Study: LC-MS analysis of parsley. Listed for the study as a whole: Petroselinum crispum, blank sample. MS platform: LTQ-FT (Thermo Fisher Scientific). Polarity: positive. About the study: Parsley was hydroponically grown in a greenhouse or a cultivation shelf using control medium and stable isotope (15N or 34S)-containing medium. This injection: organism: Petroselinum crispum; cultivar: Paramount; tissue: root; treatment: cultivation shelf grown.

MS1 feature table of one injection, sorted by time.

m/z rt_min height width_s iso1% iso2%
641.223 47.38 5.1e4 21 - -
436.218 47.38 4.1e4 29 - -
524.179 47.38 2.3e4 25 - -
425.200 47.38 2.0e4 16 - -
445.170 47.38 1.3e4 34 - -
857.302 47.43 5.7e4 14 46 -
679.295 47.43 5.5e4 14 - -
875.318 47.43 4.6e4 31 54 -
629.173 47.43 3.6e4 14 - -
681.167 47.51 1.8e5 18 34 -
751.306 47.51 6.3e4 14 - -
721.117 47.51 2.0e4 13 - -
645.111 47.57 8.0e4 20 - -
540.194 47.57 6.6e4 17 40 -
486.255 47.61 1.3e5 21 - -
581.165 47.61 1.2e5 17 - -
469.229 47.61 9.1e4 12 - -
964.827 47.61 5.2e4 25 - -
339.091 47.61 4.3e4 20 - -
663.638 47.61 4.0e4 20 - -
1301.800 47.66 6.7e4 43 - -
199.029 47.66 2.1e4 12 - -
516.972 47.78 7.2e4 37 - -
356.664 47.78 4.9e4 16 - -
750.206 47.84 7.9e4 34 - -
614.741 47.84 7.8e4 47 - -
519.210 47.84 7.8e4 39 - -
651.473 47.84 5.8e4 30 - -
959.673 47.84 5.7e4 39 - -
518.461 47.84 4.0e4 20 - -
519.114 47.88 9.6e4 33 - -
561.196 47.88 7.8e4 33 - -
651.433 47.88 6.5e4 37 - -
612.646 47.88 6.2e4 27 - -
675.750 47.88 5.5e4 38 - -
613.694 47.88 3.4e4 58 - -
960.968 47.88 2.9e4 29 - -
650.473 47.88 2.0e4 34 - -
650.988 47.95 1.2e5 19 - -
562.953 47.95 8.6e4 39 - -
651.389 47.95 8.5e4 38 - -
650.922 47.95 8.2e4 23 - -
967.421 47.95 7.0e4 43 - -
130.234 47.95 6.4e4 30 - -
677.021 47.95 5.4e4 42 - -
1120.597 47.95 5.2e4 31 - -
615.796 47.95 2.6e4 34 - -
964.828 48.00 8.4e4 16 - -
517.718 48.00 7.1e4 60 - -
843.097 48.00 7.0e4 51 - -
495.149 48.00 6.5e4 16 - -
650.881 48.00 5.5e4 37 - -
563.837 48.00 3.6e4 55 - -
198.185 48.00 2.7e4 474 - -
650.229 48.00 2.4e4 31 - -
747.093 48.05 5.8e4 26 - -
560.320 48.05 3.8e4 30 - -
532.178 48.10 6.2e4 24 - -
746.100 48.15 5.8e4 47 - -
1215.290 48.22 2.1e4 18 - -
417.175 48.35 1.2e5 17 - -
399.165 48.35 4.0e4 17 - -
753.276 48.41 5.9e4 25 46 -
540.699 48.41 2.5e4 21 - -
907.299 48.46 1.0e5 21 44 -
875.290 48.46 3.0e4 21 - -
405.120 48.46 2.3e4 13 - -
370.638 48.51 1.2e5 14 - -
797.227 48.51 8.9e4 25 - -
446.177 48.51 4.8e4 25 64 -
463.123 48.51 4.1e4 14 - -
504.208 48.57 1.2e5 14 - -
767.255 48.57 7.1e4 18 - -
464.249 48.57 6.5e4 18 - -
417.133 48.57 4.4e4 22 - -
367.139 48.57 3.6e4 14 - -
537.219 48.57 2.1e4 32 - -
339.091 48.57 1.9e4 21 - -
199.030 48.57 1.9e4 68 - -
462.238 48.57 1.3e4 28 - -
400.106 48.64 3.2e4 18 - -
665.170 48.70 1.1e5 19 - -
727.258 48.70 3.9e4 15 - -
714.286 48.70 2.7e4 40 - -
839.167 48.70 2.5e4 81 - -
1245.323 48.70 2.4e4 28 - -
301.070 48.76 1.7e5 37 21 -
429.139 48.76 1.2e5 20 - -
551.140 48.76 7.6e4 23 - -
776.109 48.76 5.0e4 27 - -
775.103 48.76 3.9e4 25 - -
549.128 48.76 2.9e4 29 - -
682.052 48.76 2.8e4 37 - -
681.423 48.76 2.6e4 37 - -
518.464 48.76 2.4e4 35 - -
715.300 48.76 2.1e4 40 - -
891.340 48.76 1.7e4 28 - -
681.469 48.76 1.5e4 34 - -
712.318 48.83 4.8e4 20 - -
356.665 48.83 4.3e4 24 - -
